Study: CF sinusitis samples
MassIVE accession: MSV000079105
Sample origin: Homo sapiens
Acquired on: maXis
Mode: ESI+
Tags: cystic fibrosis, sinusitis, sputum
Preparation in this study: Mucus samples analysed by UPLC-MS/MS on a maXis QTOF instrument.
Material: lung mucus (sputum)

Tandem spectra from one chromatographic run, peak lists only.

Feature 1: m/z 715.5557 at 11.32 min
#MZ;relative abundance
158.964;168
174.956;204
175.036;159
200.954;543
226.954;450
242.935;236
295.155;181
304.240;162
310.930;172
326.006;168
330.897;172
362.929;152
376.333;155
376.924;175
460.955;201
466.883;159
513.033;168
513.957;159
514.856;172
517.256;214
530.328;227
547.296;162
566.921;168
645.357;184
645.935;191
647.557;1000
648.567;324
712.970;165

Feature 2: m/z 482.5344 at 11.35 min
#MZ;relative abundance
112.121;48
140.956;62
158.963;50
184.180;54
226.254;169
226.956;64
227.248;49
230.254;134
254.286;313
255.288;76
256.985;49
258.284;88
259.278;55
266.970;49
277.116;74
280.966;56
281.012;61
282.318;63
286.304;53
295.336;86
296.325;69
310.341;53
373.166;51
422.466;55
464.518;131
465.532;52
480.538;68
482.534;1000

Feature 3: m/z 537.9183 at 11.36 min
#MZ;relative abundance
129.988;366
132.988;157
149.092;155
158.964;258
183.104;134
197.981;170
200.953;1000
209.080;142
217.107;134
226.951;150
242.147;131
254.286;116
260.888;137
263.983;170
264.265;129
264.873;126
266.976;147
267.126;152
270.935;121
282.315;260
310.931;142
322.862;126
368.903;142
437.258;121
473.243;129
474.864;121
479.537;116
482.535;137

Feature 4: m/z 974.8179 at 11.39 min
#MZ;relative abundance
158.956;219
158.975;216
226.954;462
264.261;185
265.962;188
266.986;188
294.936;188
295.948;195
312.118;202
314.351;175
351.182;195
362.928;209
430.920;1000
431.009;229
431.922;185
432.925;356
461.250;240
498.914;421
499.903;182
566.888;572
632.866;205
634.884;425
635.882;178
702.871;236
770.847;175
863.240;229
913.766;175
952.803;178

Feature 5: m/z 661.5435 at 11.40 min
#MZ;relative abundance
158.965;68
174.940;74
197.974;82
200.952;74
218.926;59
226.953;115
268.295;55
282.323;55
294.949;70
298.921;58
320.001;55
327.920;57
352.902;59
382.317;56
389.244;53
419.844;51
434.880;64
456.161;48
494.571;75
502.882;72
548.852;56
551.340;61
607.397;160
626.368;69
630.096;56
658.586;56
659.553;63
661.541;1000

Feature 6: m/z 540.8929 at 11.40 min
#MZ;relative abundance
129.992;280
132.970;119
132.989;127
135.004;198
136.005;119
150.124;116
158.966;136
181.087;123
191.068;110
197.837;106
197.978;136
200.955;1000
201.962;216
215.176;93
226.951;448
265.970;127
266.287;110
270.979;101
284.290;170
290.058;147
303.875;95
337.072;127
406.178;116
475.328;149
493.598;108
495.532;151
505.313;125
523.526;127

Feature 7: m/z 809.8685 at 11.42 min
#MZ;relative abundance
129.987;43
135.104;81
149.114;44
150.129;1000
151.131;119
158.971;43
184.077;44
200.951;90
219.105;43
226.954;270
228.947;56
242.928;48
265.966;69
333.954;52
336.933;74
362.933;108
401.950;85
402.940;45
404.915;101
430.916;104
431.960;47
466.131;44
467.309;50
469.923;107
472.891;52
472.924;43
523.576;51
630.775;44

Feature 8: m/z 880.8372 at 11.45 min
#MZ;relative abundance
217.107;283
226.954;1000
265.970;587
266.967;332
294.939;413
362.964;353
393.125;288
430.929;293
469.919;408
472.912;310
474.894;272
498.900;326
559.915;272
605.903;402
608.888;440
647.525;261
676.858;489
744.867;310
745.955;299
746.909;277
768.258;315
773.989;288
790.745;375
797.812;277
809.785;272
817.790;272
856.739;342
876.709;261

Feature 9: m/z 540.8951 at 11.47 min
#MZ;relative abundance
129.990;275
134.028;351
135.002;550
150.131;281
158.967;427
200.955;1000
201.951;269
203.038;257
226.960;292
236.139;316
254.283;298
256.263;310
266.973;257
267.295;316
268.964;292
270.029;292
275.171;363
277.139;269
282.316;339
284.290;257
308.014;327
311.921;339
330.882;287
464.517;322
522.531;304
523.549;374
538.813;339
539.298;310

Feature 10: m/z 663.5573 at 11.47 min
#MZ;relative abundance
151.973;358
158.965;971
216.924;431
226.955;839
227.954;460
241.914;431
249.152;343
254.284;387
254.906;380
265.964;431
267.126;336
298.914;372
320.955;372
323.055;431
336.930;350
352.881;372
357.156;358
362.930;416
381.302;350
453.190;394
495.272;438
508.898;562
595.500;343
598.417;358
616.497;387
625.837;380
661.549;891
663.564;1000

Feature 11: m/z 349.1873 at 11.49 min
#MZ;relative abundance
129.990;128
209.057;140
213.018;181
242.051;58
317.169;198
332.129;152
346.402;95
347.169;226
347.214;161
347.310;152
349.185;1000

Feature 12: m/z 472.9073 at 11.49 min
#MZ;relative abundance
123.046;384
129.987;572
130.976;391
132.981;398
135.003;1000
135.055;232
135.104;420
136.084;427
158.968;312
172.117;457
197.076;391
197.972;377
199.962;341
200.951;783
201.227;130
226.955;72
249.146;210
266.973;304
298.903;239
317.244;522
348.131;80
366.903;312
382.874;290
415.350;268
417.283;196
430.138;304
471.327;217

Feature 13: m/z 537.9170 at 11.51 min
#MZ;relative abundance
129.989;304
130.997;188
132.991;215
197.973;350
200.955;1000
205.082;246
237.116;185
262.160;238
265.962;546
267.985;238
268.947;181
283.048;219
284.325;215
289.188;254
298.910;215
307.152;169
307.972;304
330.890;188
338.385;169
354.157;215
400.296;208
443.075;173
466.870;185
492.533;231
519.345;246
522.506;192
535.316;204
536.289;250

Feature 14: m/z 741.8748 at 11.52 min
#MZ;relative abundance
129.990;208
150.126;215
159.189;233
160.964;219
193.082;176
200.956;197
226.953;1000
227.960;326
243.940;211
251.104;158
265.969;832
270.972;168
284.127;172
325.026;194
336.928;462
359.997;172
362.926;190
381.326;194
401.948;183
402.940;237
404.925;369
447.914;229
472.897;251
540.889;194
542.881;165
673.450;208
699.384;168
739.663;194

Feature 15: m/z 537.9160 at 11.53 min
#MZ;relative abundance
129.991;471
158.963;354
171.126;158
197.026;213
197.979;679
200.954;1000
226.951;433
241.104;154
254.286;404
264.200;154
265.966;296
282.285;371
282.316;183
284.291;258
313.121;167
315.163;175
367.910;167
369.209;217
376.854;175
395.219;158
415.034;158
463.218;192
482.530;179
502.829;162
513.628;221
522.525;217
535.337;250
536.280;167

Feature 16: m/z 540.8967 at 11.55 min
#MZ;relative abundance
116.058;186
129.991;198
135.002;413
158.968;159
159.043;147
160.966;145
174.956;203
200.955;1000
202.988;189
225.070;215
226.953;139
228.947;142
240.273;145
243.949;171
244.973;147
255.306;142
271.325;150
272.987;136
282.317;165
336.935;142
338.939;168
378.912;186
407.342;142
493.549;145
537.562;139
538.287;201
538.594;203
538.822;198

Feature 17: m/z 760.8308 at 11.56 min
#MZ;relative abundance
128.955;269
158.971;528
184.069;231
226.952;1000
242.286;297
245.138;231
265.963;245
284.929;325
314.051;222
353.266;260
354.929;292
420.890;604
422.892;226
431.902;245
482.536;302
490.869;260
499.919;226
514.895;264
556.843;269
556.875;406
570.880;255
599.245;264
624.831;260
650.876;231
652.782;307
659.766;297
694.833;250
706.851;241

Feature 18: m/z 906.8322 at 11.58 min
#MZ;relative abundance
90.975;79
135.001;91
158.961;93
209.002;84
216.925;107
226.953;499
227.951;86
242.921;93
362.930;239
379.928;104
381.310;91
385.202;109
422.880;86
430.918;1000
432.920;88
438.858;107
491.919;81
498.907;490
499.912;88
566.900;148
634.878;148
658.254;79
712.885;81
729.281;86
742.909;125
770.478;84
779.597;93
828.851;79

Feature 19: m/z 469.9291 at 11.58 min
#MZ;relative abundance
123.042;162
129.990;1000
158.962;212
172.137;42
195.103;174
197.974;201
198.978;185
199.984;205
200.951;378
222.224;66
226.958;174
251.123;208
265.971;301
281.132;220
286.035;170
286.109;127
294.898;166
303.157;232
322.876;201
325.069;158
329.172;139
335.139;54
349.197;120
427.233;131
454.229;201
467.498;139

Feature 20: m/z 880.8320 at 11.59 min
#MZ;relative abundance
135.004;235
158.965;556
200.962;246
217.105;251
226.954;1000
268.967;294
295.093;246
336.929;417
362.930;273
401.940;770
404.917;241
406.949;310
425.220;235
469.922;385
472.908;465
474.960;241
475.007;283
498.902;273
605.903;321
608.877;358
608.945;262
610.940;235
672.809;283
698.090;283
746.885;235
750.572;273
828.794;241
878.702;364

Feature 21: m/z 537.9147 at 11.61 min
#MZ;relative abundance
90.977;178
120.989;178
129.990;719
133.025;136
158.966;423
162.942;190
197.974;172
200.953;1000
226.955;227
235.097;118
240.273;151
254.290;190
255.294;169
265.962;363
275.165;166
283.318;157
298.917;115
309.914;112
325.166;148
325.790;121
368.112;148
380.192;115
402.844;148
441.894;121
444.093;160
492.542;157
535.326;127
536.377;199

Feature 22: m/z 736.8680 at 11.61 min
#MZ;relative abundance
158.128;286
158.958;320
216.922;320
226.954;852
273.704;349
294.948;428
309.991;246
336.941;371
354.903;292
362.931;560
420.901;292
430.183;251
430.917;1000
431.919;354
437.200;309
464.221;309
469.924;297
496.334;263
498.911;343
515.312;326
554.887;354
595.339;274
646.816;286
647.909;280
648.320;354
667.446;269
714.613;297
733.840;320

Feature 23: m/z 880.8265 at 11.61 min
#MZ;relative abundance
158.965;331
226.954;686
226.991;291
265.965;279
268.961;273
270.980;337
312.923;430
313.061;366
401.945;273
406.226;273
430.924;1000
472.908;535
487.212;291
537.940;291
538.921;372
601.547;308
608.881;616
609.873;366
656.030;331
676.870;395
746.879;378
755.782;297
756.329;360
767.338;360
769.826;326
769.876;395
798.307;308
878.752;302

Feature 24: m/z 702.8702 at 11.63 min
#MZ;relative abundance
158.965;69
159.973;29
197.968;32
200.962;32
226.953;1000
227.028;32
227.955;106
228.958;35
232.878;47
265.970;39
266.119;31
276.940;34
294.940;277
305.981;29
352.915;33
358.266;34
362.931;281
363.940;36
397.188;29
430.923;140
431.199;36
432.931;36
437.188;38
515.854;34
563.476;31
566.911;37
699.499;29
700.637;29

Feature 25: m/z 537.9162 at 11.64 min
#MZ;relative abundance
129.989;622
158.965;271
166.056;126
192.921;184
197.979;225
198.027;159
200.201;107
200.953;1000
218.084;140
221.977;131
226.955;395
226.991;121
230.938;121
254.293;131
265.963;269
269.271;126
282.281;142
283.121;131
287.211;140
305.185;123
322.902;153
333.956;129
418.011;126
492.560;137
493.549;170
497.230;129
505.841;151
536.285;170

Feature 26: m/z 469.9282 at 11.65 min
#MZ;relative abundance
129.990;1000
130.988;278
131.852;124
158.968;266
159.021;166
172.117;367
197.979;645
198.008;290
200.957;266
226.949;278
228.787;142
249.108;183
265.960;89
266.983;166
279.120;195
280.159;225
281.176;154
291.201;414
420.277;95
422.516;124
455.200;177
467.498;195
468.230;101
468.308;302

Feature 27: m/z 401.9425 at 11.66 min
#MZ;relative abundance
129.988;1000
130.988;509
150.129;309
158.963;391
200.038;345
221.081;446
225.912;536
233.149;391
256.133;336
261.941;255
283.260;245
284.261;309
340.362;464
349.219;391
377.051;409
380.223;309
399.209;327

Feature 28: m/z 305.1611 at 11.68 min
#MZ;relative abundance
91.057;372
92.059;669
151.118;545
212.241;331
247.114;314
275.155;331
290.180;471
305.162;1000

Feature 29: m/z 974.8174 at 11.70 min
#MZ;relative abundance
158.963;152
223.109;129
226.953;499
251.129;129
259.909;168
270.978;144
294.943;163
362.926;302
411.187;144
430.916;1000
466.221;181
498.906;701
499.926;152
562.928;123
566.891;630
567.897;247
615.662;131
619.539;155
634.891;210
636.848;144
686.893;129
702.865;247
717.633;129
728.899;126
745.781;186
802.552;144
838.856;129
896.772;178

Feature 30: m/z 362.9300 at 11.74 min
#MZ;relative abundance
150.126;130
158.930;43
158.966;1000
159.108;43
161.110;137
162.127;83
226.952;126
227.963;140
230.065;212
232.061;252
243.142;155
261.300;68
269.310;122
361.222;79
